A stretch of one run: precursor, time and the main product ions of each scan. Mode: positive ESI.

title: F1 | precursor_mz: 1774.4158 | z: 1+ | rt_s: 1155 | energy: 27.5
m/z|norm. int.
303.3566|11.9
460.7580|11.0
556.3496|13.5
619.4680|13.1
873.6927|55.7
874.7016|26.6
923.7188|100.0
924.7140|58.4
1028.4714|13.7
1184.8890|17.8
END

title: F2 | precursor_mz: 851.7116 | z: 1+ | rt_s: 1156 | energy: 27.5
m/z|norm. int.
67.0546|74.0
81.0702|97.1
83.0855|56.6
91.9535|95.6
95.0861|82.2
107.0861|58.5
121.1015|57.8
147.1173|67.2
597.4886|74.7
851.7020|100.0
END

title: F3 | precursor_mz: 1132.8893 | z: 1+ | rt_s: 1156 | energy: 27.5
m/z|norm. int.
86.0968|8.4
91.1128|5.7
91.9508|64.9
96.9477|5.9
119.1242|6.6
125.0007|7.6
184.0739|100.0
224.7502|6.2
224.9816|7.0
END

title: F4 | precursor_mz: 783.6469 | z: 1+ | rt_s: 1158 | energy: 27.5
m/z|norm. int.
91.9518|91.9
109.1017|24.9
176.0966|18.1
184.0743|79.1
253.7788|20.3
270.1130|18.5
281.7626|18.4
493.6928|22.9
655.1273|22.2
783.6474|100.0
END

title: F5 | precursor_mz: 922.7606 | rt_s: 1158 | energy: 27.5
m/z|norm. int.
81.0703|23.4
91.9541|37.5
119.0862|13.1
256.2407|15.1
319.2251|17.9
522.8973|14.7
575.4949|19.8
640.4926|19.2
912.4412|15.0
922.7552|100.0
END

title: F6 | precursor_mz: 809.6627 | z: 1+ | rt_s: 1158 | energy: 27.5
m/z|norm. int.
91.9503|100.0
106.1431|20.8
184.0750|42.6
201.0275|20.7
238.0723|22.2
536.8260|24.6
599.2336|25.0
657.4835|26.0
745.6500|22.4
809.6628|83.7
END

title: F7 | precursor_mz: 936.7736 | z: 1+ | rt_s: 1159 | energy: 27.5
m/z|norm. int.
67.0545|37.4
73.8805|41.5
91.9518|100.0
97.8832|43.5
106.9268|43.1
223.9886|51.7
444.2487|58.3
593.4021|54.3
END

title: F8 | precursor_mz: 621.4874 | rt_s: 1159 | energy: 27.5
m/z|norm. int.
67.0545|52.7
74.9496|51.9
75.8866|58.3
79.0544|54.1
81.0701|75.5
91.9486|69.5
91.9536|100.0
255.8231|61.0
418.9266|69.1
432.7637|61.2
END

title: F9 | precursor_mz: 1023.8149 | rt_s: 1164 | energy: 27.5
m/z|norm. int.
91.9489|100.0
91.9549|93.8
103.8508|60.2
120.0647|59.3
184.0742|68.5
248.8179|70.1
590.2659|57.6
696.4766|70.8
949.2274|63.5
976.3146|64.0
END

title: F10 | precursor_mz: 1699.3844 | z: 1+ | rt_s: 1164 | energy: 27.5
m/z|norm. int.
313.0119|39.0
528.9281|45.8
712.5682|48.7
773.3255|52.2
795.1337|53.9
821.6604|93.3
899.7089|100.0
949.7277|84.4
1398.0919|55.0
1517.4697|51.7
END

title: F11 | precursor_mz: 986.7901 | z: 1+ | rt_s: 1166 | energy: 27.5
m/z|norm. int.
91.9521|100.0
116.8826|8.8
153.1620|9.0
204.2395|8.6
348.3756|10.3
455.0084|10.8
570.5373|11.0
END

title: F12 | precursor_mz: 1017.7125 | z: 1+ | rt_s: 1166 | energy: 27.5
m/z|norm. int.
91.9491|7.9
91.9546|7.8
109.1015|4.9
235.0271|4.8
337.2724|5.5
623.5052|5.8
645.4882|30.9
669.4868|6.8
902.3531|5.4
949.7305|100.0
END

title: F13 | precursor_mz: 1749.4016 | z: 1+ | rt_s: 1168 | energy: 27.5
m/z|norm. int.
245.8742|11.3
267.8051|13.2
283.5732|12.0
306.2164|11.1
473.2366|12.0
649.5199|16.2
671.5097|27.8
672.5177|12.3
999.7419|100.0
1000.7481|59.1
END

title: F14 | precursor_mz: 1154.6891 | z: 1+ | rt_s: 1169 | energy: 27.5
m/z|norm. int.
90.9772|100.0
91.9516|97.6
158.9648|89.6
167.0847|21.9
226.9521|32.4
392.9331|23.6
765.6284|23.7
END

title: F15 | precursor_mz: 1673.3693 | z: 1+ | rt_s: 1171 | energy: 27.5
m/z|norm. int.
623.5118|6.7
645.4901|26.5
646.4908|7.3
647.5053|5.3
667.4733|4.7
669.4904|7.0
923.7173|10.8
924.7227|7.2
949.7299|100.0
950.7325|68.8
END

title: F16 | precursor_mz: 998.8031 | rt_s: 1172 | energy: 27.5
m/z|norm. int.
77.0677|29.9
81.0701|33.2
91.9502|100.0
95.0860|28.7
119.0865|29.3
121.1023|28.1
154.9684|29.1
384.7157|28.7
599.1239|30.4
861.8754|35.6
END

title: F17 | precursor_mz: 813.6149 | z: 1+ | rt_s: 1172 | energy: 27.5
m/z|norm. int.
90.9772|10.9
91.9511|43.2
184.0739|52.2
439.3788|5.9
467.4126|7.1
489.3926|10.1
495.4419|13.7
517.4222|11.4
523.4749|5.7
745.6330|100.0
END

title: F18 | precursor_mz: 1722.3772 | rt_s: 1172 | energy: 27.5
m/z|norm. int.
297.3319|17.5
313.9163|17.2
339.0696|17.3
717.4887|33.1
748.5836|19.9
857.9788|23.9
968.1317|22.1
973.7328|43.0
999.7482|100.0
1451.5460|25.9
END

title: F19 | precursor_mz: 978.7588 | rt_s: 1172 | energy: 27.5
m/z|norm. int.
91.9530|100.0
184.0737|22.6
242.1856|21.4
817.3229|27.1
978.7455|31.8
END

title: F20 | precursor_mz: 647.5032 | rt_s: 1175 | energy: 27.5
m/z|norm. int.
55.0549|44.1
67.0544|41.7
69.0705|42.6
79.0548|37.7
81.0702|44.3
91.9540|100.0
97.1017|33.8
105.0708|34.0
362.1564|30.7
464.0961|31.3
END

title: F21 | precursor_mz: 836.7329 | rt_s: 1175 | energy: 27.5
m/z|norm. int.
91.9508|100.0
184.0748|58.7
199.0005|26.1
521.9937|25.8
577.5197|58.3
582.7593|27.1
692.7515|32.6
END

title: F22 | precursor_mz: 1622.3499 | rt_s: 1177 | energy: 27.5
m/z|norm. int.
365.0536|4.8
522.4604|5.7
573.4931|5.7
595.4738|10.1
617.4582|5.7
619.4773|11.0
645.4921|9.1
873.6996|12.5
899.7136|100.0
924.4572|5.4
END

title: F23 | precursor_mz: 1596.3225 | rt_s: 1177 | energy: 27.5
m/z|norm. int.
189.2106|12.2
310.9619|12.0
520.4446|20.3
547.4789|19.2
558.5207|14.8
604.3636|14.1
847.6782|20.2
873.6968|100.0
1114.3839|19.2
1510.8578|20.2
END

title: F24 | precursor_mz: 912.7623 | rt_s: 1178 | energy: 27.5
m/z|norm. int.
81.0703|48.5
83.0862|36.0
91.9499|100.0
95.0861|75.3
177.2285|33.8
454.5376|50.1
470.0617|39.0
557.8645|45.8
647.9986|54.1
842.5047|48.9
END

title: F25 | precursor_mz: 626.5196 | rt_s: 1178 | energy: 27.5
m/z|norm. int.
67.0545|82.0
81.0704|88.6
84.0890|45.0
91.9488|100.0
95.0859|54.6
111.0533|48.3
146.8311|59.8
180.2338|57.5
185.0581|58.3
253.2097|52.9
END

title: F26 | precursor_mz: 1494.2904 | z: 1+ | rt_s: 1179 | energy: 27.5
m/z|norm. int.
461.3649|9.5
467.4122|8.9
489.3941|11.0
543.4401|8.0
545.4548|8.8
549.4899|8.2
745.6320|50.5
746.6376|46.3
771.6505|100.0
772.6531|90.3
END

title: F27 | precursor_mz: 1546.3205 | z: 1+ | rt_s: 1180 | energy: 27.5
m/z|norm. int.
541.4213|13.4
543.4382|13.4
745.6385|20.5
746.6331|14.3
771.6502|17.5
772.6531|15.9
797.6638|32.6
798.6701|31.1
823.6821|100.0
824.6844|92.7
END

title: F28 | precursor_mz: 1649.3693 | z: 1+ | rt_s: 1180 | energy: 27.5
m/z|norm. int.
337.2738|5.2
599.5034|6.2
621.4891|18.2
622.4931|8.9
645.4878|23.8
646.4935|14.2
873.7064|5.4
899.7112|5.0
925.7288|100.0
926.7321|82.5
END

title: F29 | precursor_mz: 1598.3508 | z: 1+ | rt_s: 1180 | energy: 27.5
m/z|norm. int.
519.4450|8.8
541.4258|18.6
542.4301|10.0
543.4427|11.3
623.5038|8.9
797.6679|70.7
798.6705|58.0
823.6815|100.0
824.6871|96.7
850.7067|11.5
END

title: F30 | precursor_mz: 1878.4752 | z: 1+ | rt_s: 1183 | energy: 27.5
m/z|norm. int.
621.4886|10.7
645.4903|33.0
647.5058|16.1
649.5314|7.6
671.5074|24.2
695.5040|11.7
925.7288|61.3
926.7339|19.9
975.7457|100.0
976.7466|48.2
END

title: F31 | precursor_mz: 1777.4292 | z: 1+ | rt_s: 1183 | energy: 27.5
m/z|norm. int.
623.5077|11.1
645.4942|24.9
647.5053|12.1
671.5056|24.0
823.6837|19.3
824.6873|13.2
925.7326|15.5
950.7368|10.5
975.7468|100.0
976.7488|69.0
END

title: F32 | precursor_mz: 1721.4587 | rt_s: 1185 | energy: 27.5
m/z|norm. int.
184.2449|28.3
194.2212|29.6
212.7029|33.6
246.6683|37.0
392.5068|40.7
547.4776|100.0
599.5059|66.6
623.5197|48.3
913.0554|52.6
944.8057|45.6
END

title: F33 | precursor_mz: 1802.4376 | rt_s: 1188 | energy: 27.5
m/z|norm. int.
599.5069|28.5
671.5079|37.7
849.7076|29.5
899.7192|73.8
925.7360|79.6
949.7272|66.1
975.7422|100.0
1203.6683|27.6
1455.8596|25.6
1784.4596|25.3
END

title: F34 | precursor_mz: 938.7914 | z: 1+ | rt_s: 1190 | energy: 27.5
m/z|norm. int.
91.9523|100.0
596.4739|28.5
626.6777|23.4
736.5045|26.0
END

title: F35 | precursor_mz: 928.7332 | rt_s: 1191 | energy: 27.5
m/z|norm. int.
91.9476|30.3
91.9537|100.0
197.0526|14.5
229.0696|14.0
355.1428|15.3
373.4602|16.0
647.1867|14.6
838.0101|15.5
928.7381|84.7
END

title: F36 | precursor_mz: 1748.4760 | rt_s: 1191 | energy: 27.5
m/z|norm. int.
163.1477|28.2
211.1494|33.1
226.2599|34.3
339.4963|43.2
433.6277|41.1
501.1900|41.6
573.4896|41.7
599.5111|100.0
978.3418|46.6
1174.3934|54.1
END

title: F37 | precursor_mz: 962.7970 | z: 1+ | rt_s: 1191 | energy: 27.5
m/z|norm. int.
82.9453|50.5
91.9528|100.0
166.8816|18.7
257.9720|18.8
779.8030|20.7
902.7244|67.8
END

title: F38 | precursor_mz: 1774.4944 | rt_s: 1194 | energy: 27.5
m/z|norm. int.
135.1173|9.3
263.2371|9.5
337.2740|12.4
549.4908|26.0
573.4951|12.9
599.5047|100.0
600.5124|18.2
623.4997|9.8
635.8249|9.1
844.2775|9.0
END

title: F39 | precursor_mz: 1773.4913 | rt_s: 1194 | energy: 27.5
m/z|norm. int.
330.2116|17.3
549.4920|53.7
575.5037|31.5
599.5056|100.0
621.4995|18.0
679.5686|16.9
987.5331|19.9
988.0861|19.2
992.9374|19.6
1113.9503|18.3
END

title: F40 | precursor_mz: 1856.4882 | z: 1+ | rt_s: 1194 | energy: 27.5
m/z|norm. int.
621.4910|24.4
645.4910|12.4
671.5015|12.8
697.5205|15.2
887.7068|11.0
901.7398|39.3
975.7448|29.6
976.7503|40.6
977.7596|100.0
1665.7192|11.0
END

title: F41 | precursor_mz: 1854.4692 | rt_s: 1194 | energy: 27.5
m/z|norm. int.
188.1995|32.6
223.4958|33.0
369.6394|39.8
599.5037|87.3
600.5133|58.8
671.5042|51.3
901.7295|67.8
951.7551|60.6
975.7446|100.0
1235.9852|53.5
END

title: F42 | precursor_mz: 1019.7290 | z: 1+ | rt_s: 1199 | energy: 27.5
m/z|norm. int.
85.9405|4.2
87.8722|3.9
91.9506|44.1
339.2915|4.8
620.3906|5.3
647.5016|18.2
669.4868|12.4
951.7448|100.0
END

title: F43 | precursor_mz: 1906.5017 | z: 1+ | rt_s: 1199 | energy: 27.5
m/z|norm. int.
154.6152|16.7
249.1770|20.6
607.9109|35.9
951.7476|71.7
977.7600|100.0
1635.2883|35.7
1718.6285|31.3
1828.7981|32.8
END

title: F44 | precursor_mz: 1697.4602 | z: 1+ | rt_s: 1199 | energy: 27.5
m/z|norm. int.
139.1707|48.0
142.8920|48.9
158.0463|48.7
250.3673|58.7
262.2191|61.6
314.1664|62.4
499.9852|75.9
619.4135|92.1
993.0621|96.9
1432.9559|100.0
END

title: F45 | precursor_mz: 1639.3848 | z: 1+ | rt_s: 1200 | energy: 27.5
m/z|norm. int.
127.9354|44.7
129.9438|43.0
205.1965|56.9
219.7662|57.4
249.8004|56.7
252.0051|60.6
336.8037|73.8
901.7360|92.0
924.8472|99.4
1607.3597|100.0
END

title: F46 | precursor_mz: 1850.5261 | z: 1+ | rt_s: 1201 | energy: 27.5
m/z|norm. int.
133.1016|26.2
135.1174|23.2
203.1821|23.2
339.2898|73.0
575.5057|100.0
576.5046|25.9
601.5228|53.9
625.5303|40.8
647.5081|44.3
1177.2124|24.6
END

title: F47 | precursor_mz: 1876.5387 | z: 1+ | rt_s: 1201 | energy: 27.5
m/z|norm. int.
131.0856|38.5
133.1015|52.1
203.1799|76.1
269.2269|39.6
339.2915|100.0
601.5250|99.6
625.5214|77.1
626.5267|42.2
647.5020|46.3
1803.6877|34.6
END

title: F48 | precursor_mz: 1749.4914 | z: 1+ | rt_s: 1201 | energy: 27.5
m/z|norm. int.
337.2751|20.2
573.4941|33.7
575.5078|47.3
576.5131|23.7
597.4908|53.0
598.4935|25.4
599.5063|100.0
600.5115|43.2
601.5231|33.6
602.5219|19.2
END

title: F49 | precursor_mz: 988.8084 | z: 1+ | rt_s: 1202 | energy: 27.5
m/z|norm. int.
80.8779|16.3
91.9506|100.0
105.9589|15.8
415.7194|19.5
543.5523|21.1
557.8715|18.3
628.6509|22.0
789.0762|22.2
819.6980|22.9
903.7333|23.9
END

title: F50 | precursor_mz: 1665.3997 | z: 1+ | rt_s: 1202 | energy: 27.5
m/z|norm. int.
299.3847|71.0
369.8156|75.2
411.7697|81.5
494.1545|79.0
579.6916|67.9
623.9019|77.9
779.4467|98.4
839.7350|79.4
1422.0627|89.2
1511.8362|100.0
END

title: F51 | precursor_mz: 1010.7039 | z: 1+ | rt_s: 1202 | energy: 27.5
m/z|norm. int.
80.9481|44.3
91.9483|44.8
91.9542|71.6
167.1402|30.9
297.7134|29.4
320.0456|33.7
447.8085|29.9
606.5645|27.8
925.7177|100.0
952.7355|80.6
END

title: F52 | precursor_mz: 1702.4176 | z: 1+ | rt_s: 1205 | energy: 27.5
m/z|norm. int.
333.7737|31.1
449.3567|31.3
567.5607|34.7
647.5083|39.0
791.0815|37.4
797.0461|34.5
849.6995|91.8
850.7122|44.8
875.7147|100.0
876.7130|48.2
END

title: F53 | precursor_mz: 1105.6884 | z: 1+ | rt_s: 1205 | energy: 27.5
m/z|norm. int.
87.9157|18.4
90.9770|97.7
91.9489|20.5
91.9537|29.6
158.9649|100.0
201.7838|18.2
226.9527|18.6
511.7797|19.6
643.1027|21.1
651.6918|18.2
END

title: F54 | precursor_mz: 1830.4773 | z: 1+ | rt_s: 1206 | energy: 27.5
m/z|norm. int.
647.5042|30.6
669.4894|15.6
901.7250|47.4
902.7369|23.1
925.7281|37.1
927.7448|21.8
928.7538|17.6
951.7464|100.0
952.7503|48.3
977.7649|22.7
END

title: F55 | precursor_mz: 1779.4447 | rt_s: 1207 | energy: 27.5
m/z|norm. int.
645.4916|19.8
647.5073|16.9
719.8824|16.5
875.7191|46.3
901.7170|16.9
925.7251|100.0
926.7267|58.3
951.7393|18.3
952.7460|19.6
1080.2267|20.6
END

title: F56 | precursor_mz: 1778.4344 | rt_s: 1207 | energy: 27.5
m/z|norm. int.
135.1164|12.3
203.1794|16.7
385.2118|16.3
575.5051|21.1
601.5204|22.4
669.4822|21.6
698.1798|20.5
875.7130|40.6
925.7290|100.0
951.7422|31.8
END

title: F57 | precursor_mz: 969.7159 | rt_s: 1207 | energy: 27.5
m/z|norm. int.
91.9527|99.3
131.9637|11.9
144.9047|11.3
208.0886|10.9
386.8011|11.3
597.4805|15.9
735.1006|13.6
901.7310|100.0
END

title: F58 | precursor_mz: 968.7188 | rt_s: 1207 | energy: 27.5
m/z|norm. int.
76.9268|23.0
91.9495|100.0
215.1295|26.1
338.9493|31.3
587.4594|27.9
END

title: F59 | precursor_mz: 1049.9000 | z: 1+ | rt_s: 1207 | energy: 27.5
m/z|norm. int.
86.0968|4.8
91.9515|7.1
125.0004|3.8
184.0741|100.0
310.3116|3.3
END

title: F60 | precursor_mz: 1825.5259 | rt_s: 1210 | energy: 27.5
m/z|norm. int.
140.0641|53.0
158.1982|64.6
303.7775|68.8
322.5620|80.6
565.0768|100.0
604.6773|94.3
END

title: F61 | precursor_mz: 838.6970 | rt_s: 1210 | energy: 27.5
m/z|norm. int.
60.0562|22.6
91.9530|100.0
120.9886|22.2
144.8845|20.4
160.0705|25.0
383.2525|24.8
420.8048|27.5
533.8834|29.1
644.4243|27.3
838.6995|46.9
END

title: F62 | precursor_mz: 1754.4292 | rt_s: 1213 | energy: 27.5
m/z|norm. int.
337.2749|22.0
575.5065|28.1
576.5149|22.0
577.5171|19.8
601.5263|45.6
602.5225|39.7
672.5187|17.1
901.7308|21.9
951.7421|21.6
977.7588|100.0
END

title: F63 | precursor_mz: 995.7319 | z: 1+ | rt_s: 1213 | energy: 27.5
m/z|norm. int.
91.9510|45.8
103.0828|4.6
313.9286|4.5
530.3062|5.7
601.5163|6.2
623.4955|9.1
645.4838|14.2
647.5013|8.9
927.7439|100.0
END

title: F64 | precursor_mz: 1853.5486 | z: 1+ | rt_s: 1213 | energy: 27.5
m/z|norm. int.
133.1012|61.5
203.1812|87.1
339.2924|100.0
388.3364|56.8
402.0288|57.0
575.5012|82.0
651.5406|84.3
740.0931|78.8
824.5117|74.5
1749.0940|86.0
END

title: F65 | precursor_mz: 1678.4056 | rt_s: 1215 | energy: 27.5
m/z|norm. int.
549.4910|19.3
550.4955|15.6
573.4893|15.5
574.4913|15.1
575.5049|28.1
576.5087|28.9
601.5228|18.3
645.4892|20.3
901.7285|100.0
927.7451|76.4
END

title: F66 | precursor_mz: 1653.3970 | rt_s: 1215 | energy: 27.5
m/z|norm. int.
550.4949|9.5
574.4968|8.6
575.5057|23.2
576.5114|13.4
577.5162|10.5
597.4925|9.6
602.5303|9.7
645.4904|11.7
901.7279|100.0
902.7316|84.2
END

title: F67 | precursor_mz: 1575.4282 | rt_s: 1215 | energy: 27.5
m/z|norm. int.
194.1479|47.4
255.3944|61.5
308.3442|48.3
497.4498|58.4
521.4567|82.8
522.4650|100.0
549.4944|64.6
799.6774|78.1
825.6940|87.5
1265.0541|71.5
END

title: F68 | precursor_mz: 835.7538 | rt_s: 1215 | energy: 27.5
m/z|norm. int.
59.0610|31.9
72.0028|25.9
91.9503|100.0
102.8613|26.7
792.7589|40.8
END

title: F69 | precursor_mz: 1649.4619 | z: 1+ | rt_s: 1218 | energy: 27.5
m/z|norm. int.
521.4581|46.4
547.4750|46.8
549.4888|67.5
550.4938|33.1
573.4901|70.4
574.4930|28.2
575.5056|100.0
576.5084|44.9
601.5214|92.1
602.5258|34.5
END

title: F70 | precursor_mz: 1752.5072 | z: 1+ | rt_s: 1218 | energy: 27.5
m/z|norm. int.
121.1011|17.8
203.1798|21.1
337.2746|23.1
549.4912|32.2
573.4902|39.6
575.5064|98.5
576.5095|29.2
601.5212|100.0
602.5273|25.9
623.5085|22.5
END

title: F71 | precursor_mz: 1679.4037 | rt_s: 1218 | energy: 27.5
m/z|norm. int.
575.5020|72.2
576.5110|100.0
577.5142|43.7
601.5224|50.6
602.5231|67.0
603.5322|59.0
901.7280|66.0
902.7344|64.5
927.7452|97.0
928.7442|60.3
END

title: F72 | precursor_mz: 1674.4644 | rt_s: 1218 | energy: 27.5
m/z|norm. int.
194.0056|25.4
223.8097|30.0
229.9171|27.0
333.9235|33.5
416.0257|32.6
482.6212|38.4
575.5085|92.8
601.5201|100.0
666.5882|35.3
1006.9127|41.1
END

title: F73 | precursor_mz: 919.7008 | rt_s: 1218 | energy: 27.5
m/z|norm. int.
68.9978|7.4
76.0904|10.3
76.9750|7.6
81.0425|8.7
91.9515|41.7
307.7943|9.4
396.9917|10.2
488.3273|9.0
648.1592|10.4
851.7142|100.0
END

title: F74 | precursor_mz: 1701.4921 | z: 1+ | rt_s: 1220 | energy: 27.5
m/z|norm. int.
121.1018|5.9
123.1175|8.2
135.1175|6.1
263.2377|16.8
547.4757|16.5
549.4899|28.8
573.4888|26.9
575.5059|100.0
599.5057|51.4
601.5215|46.5
END

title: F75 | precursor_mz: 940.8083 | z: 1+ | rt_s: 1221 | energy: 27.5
m/z|norm. int.
65.6763|15.2
68.1264|14.2
82.2366|15.0
85.4266|15.7
91.9493|100.0
91.9557|35.3
117.5841|14.5
130.2734|13.6
264.2693|61.3
270.5981|16.6
END

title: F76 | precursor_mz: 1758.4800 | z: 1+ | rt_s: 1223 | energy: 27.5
m/z|norm. int.
575.5056|8.9
597.4880|15.4
599.5051|10.4
601.5206|12.9
621.4875|23.9
623.5034|22.6
877.7292|82.2
878.7317|45.3
903.7448|100.0
904.7476|57.6
END

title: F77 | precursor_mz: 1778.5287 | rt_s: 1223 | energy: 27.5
m/z|norm. int.
263.2368|15.6
575.5059|100.0
576.5082|31.6
577.5204|31.5
578.5291|12.2
599.5058|38.1
600.5154|11.7
601.5202|37.5
625.5251|13.8
649.5235|17.5
END

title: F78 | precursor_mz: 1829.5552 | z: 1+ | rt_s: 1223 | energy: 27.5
m/z|norm. int.
265.2536|18.7
339.2897|23.1
575.5089|14.4
599.5056|43.7
600.5117|16.6
601.5211|100.0
602.5278|25.4
603.5365|36.8
625.5234|15.3
649.5178|23.4
END

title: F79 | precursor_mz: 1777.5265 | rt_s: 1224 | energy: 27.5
m/z|norm. int.
133.1016|7.7
135.1168|10.2
265.2530|7.2
575.5059|100.0
577.5213|51.3
599.5046|35.8
601.5242|17.6
623.5090|10.5
625.5242|9.9
649.5243|19.4
END

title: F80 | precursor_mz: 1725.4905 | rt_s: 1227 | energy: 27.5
m/z|norm. int.
128.4333|48.8
192.2389|54.7
208.3023|68.1
307.4656|70.3
1155.7312|100.0
END

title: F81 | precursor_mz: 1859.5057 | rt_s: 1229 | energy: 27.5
m/z|norm. int.
145.3604|11.5
153.4914|11.4
599.4915|19.8
599.7734|18.0
646.5094|20.0
671.5035|34.3
927.7441|95.3
928.7502|28.8
953.7667|100.0
954.7684|53.8
END

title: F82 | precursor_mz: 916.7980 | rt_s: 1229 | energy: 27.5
m/z|norm. int.
71.0862|4.9
91.9529|18.1
95.0861|9.1
262.2549|5.3
264.2697|100.0
390.3785|5.2
605.5602|4.9
612.6111|10.3
723.7057|4.8
772.7121|5.1
END

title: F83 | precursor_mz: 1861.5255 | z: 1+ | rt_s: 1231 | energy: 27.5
m/z|norm. int.
649.5185|22.9
673.5242|27.4
903.7551|31.8
927.7532|34.2
928.7554|27.5
929.7512|68.9
953.7581|100.0
954.7670|51.2
955.7853|38.1
979.7728|53.4
END

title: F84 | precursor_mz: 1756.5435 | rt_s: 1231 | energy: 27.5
m/z|norm. int.
574.4946|31.5
575.5086|72.7
576.5084|81.4
577.5189|66.4
599.5066|61.0
600.5073|100.0
601.5195|98.2
602.5237|81.4
901.7328|35.6
927.7451|51.2
END

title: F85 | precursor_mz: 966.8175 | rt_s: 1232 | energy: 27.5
m/z|norm. int.
71.0858|36.4
83.0856|33.2
91.9518|100.0
95.0858|39.9
190.9791|33.8
359.8102|35.1
506.8779|34.0
654.5211|31.7
END

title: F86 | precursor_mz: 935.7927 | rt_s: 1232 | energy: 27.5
m/z|norm. int.
67.0546|56.2
80.9481|63.9
81.0701|64.3
91.9481|51.9
91.9541|100.0
95.0860|55.5
262.2540|62.8
264.2694|72.9
316.2741|55.5
877.7256|80.2
END

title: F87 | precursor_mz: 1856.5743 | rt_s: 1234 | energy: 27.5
m/z|norm. int.
339.2892|53.6
601.5268|40.8
603.5374|100.0
604.5397|53.2
625.5215|37.9
627.5380|55.5
651.5395|58.2
1222.6061|44.5
1225.8258|38.3
1491.4531|37.3
END

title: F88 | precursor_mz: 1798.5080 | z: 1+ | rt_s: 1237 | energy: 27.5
m/z|norm. int.
137.5678|29.4
196.0343|33.9
240.7836|39.0
289.8656|35.3
326.9077|40.2
333.9349|40.9
747.6813|49.3
903.7471|68.2
929.7608|100.0
995.9016|61.4
END

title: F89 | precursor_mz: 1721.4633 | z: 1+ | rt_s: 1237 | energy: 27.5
m/z|norm. int.
189.6692|40.1
205.3936|36.9
205.8211|33.2
265.0842|38.6
457.9487|47.2
656.1017|53.6
903.7395|100.0
933.7527|54.9
1194.2455|63.1
1568.2072|62.5
END

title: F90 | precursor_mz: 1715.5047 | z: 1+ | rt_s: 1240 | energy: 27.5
m/z|norm. int.
599.5050|9.9
601.5206|6.7
602.5250|8.9
603.5330|6.3
621.4895|7.5
647.5021|7.8
834.7579|18.0
880.7566|6.0
881.7546|6.8
903.7449|100.0
END

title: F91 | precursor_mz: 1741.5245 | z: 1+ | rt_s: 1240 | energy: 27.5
m/z|norm. int.
603.5389|4.4
604.5388|4.2
625.5208|9.2
626.5175|4.1
647.5023|11.3
649.5201|3.9
834.7539|12.6
835.7526|5.7
929.7601|100.0
930.7651|65.6
END

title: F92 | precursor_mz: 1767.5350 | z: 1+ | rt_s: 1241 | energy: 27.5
m/z|norm. int.
138.5248|5.6
180.6865|6.8
253.9631|9.7
337.5475|9.0
672.2458|12.0
906.7633|11.1
955.7740|100.0
END

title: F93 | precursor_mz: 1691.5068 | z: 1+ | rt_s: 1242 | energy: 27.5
m/z|norm. int.
575.5066|9.4
592.5308|8.6
597.4858|11.5
599.5034|6.7
601.5223|6.8
623.4997|8.9
834.7559|35.7
835.7619|23.9
879.7444|100.0
880.7482|69.1
END

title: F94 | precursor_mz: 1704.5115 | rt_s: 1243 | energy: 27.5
m/z|norm. int.
339.2936|21.4
409.4464|16.8
549.4926|28.1
550.3311|16.6
575.5074|76.3
577.5206|100.0
601.5275|31.8
603.5404|29.1
925.4451|17.4
1039.8901|18.1
END

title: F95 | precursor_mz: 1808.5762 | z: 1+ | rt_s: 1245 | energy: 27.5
m/z|norm. int.
265.2539|34.4
339.2897|38.6
575.5046|40.0
577.5203|97.4
578.5225|29.9
601.5218|100.0
602.5264|23.6
603.5370|89.8
604.5394|35.3
651.5350|38.5
END

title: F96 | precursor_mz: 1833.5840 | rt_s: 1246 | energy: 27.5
m/z|norm. int.
339.2905|21.8
522.3358|25.1
577.5222|43.0
601.5233|89.1
603.5356|100.0
626.5606|22.4
629.5515|27.5
651.5403|27.1
906.7528|31.5
1025.5573|26.6
END

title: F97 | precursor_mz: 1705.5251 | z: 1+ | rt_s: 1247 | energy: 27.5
m/z|norm. int.
265.2537|11.1
549.4900|23.3
551.5056|18.6
575.5059|100.0
576.5090|38.3
577.5211|61.8
578.5244|22.6
601.5212|58.6
602.5245|20.3
603.5370|16.7
END

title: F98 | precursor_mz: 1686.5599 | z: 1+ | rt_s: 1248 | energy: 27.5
m/z|norm. int.
523.4770|34.7
570.5493|100.0
575.5062|85.3
576.5075|29.9
577.5218|77.7
578.5228|32.3
601.5220|79.8
602.5225|33.2
880.7470|37.9
881.7540|35.4
END

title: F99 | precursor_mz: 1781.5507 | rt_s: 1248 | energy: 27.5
m/z|norm. int.
133.1012|17.1
265.2531|15.9
339.2929|16.6
575.5078|44.3
577.5211|100.0
601.5197|48.3
603.5419|39.4
625.5244|28.3
651.5363|18.7
1425.5348|12.9
END

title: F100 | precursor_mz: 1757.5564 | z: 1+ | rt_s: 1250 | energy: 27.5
m/z|norm. int.
265.2534|12.9
575.5057|49.4
576.5093|15.2
577.5215|47.4
578.5251|13.1
599.5060|18.1
601.5214|100.0
602.5250|34.7
603.5374|66.7
604.5399|19.6
END

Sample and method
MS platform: Thermo Q Exactive Orbitrap
Run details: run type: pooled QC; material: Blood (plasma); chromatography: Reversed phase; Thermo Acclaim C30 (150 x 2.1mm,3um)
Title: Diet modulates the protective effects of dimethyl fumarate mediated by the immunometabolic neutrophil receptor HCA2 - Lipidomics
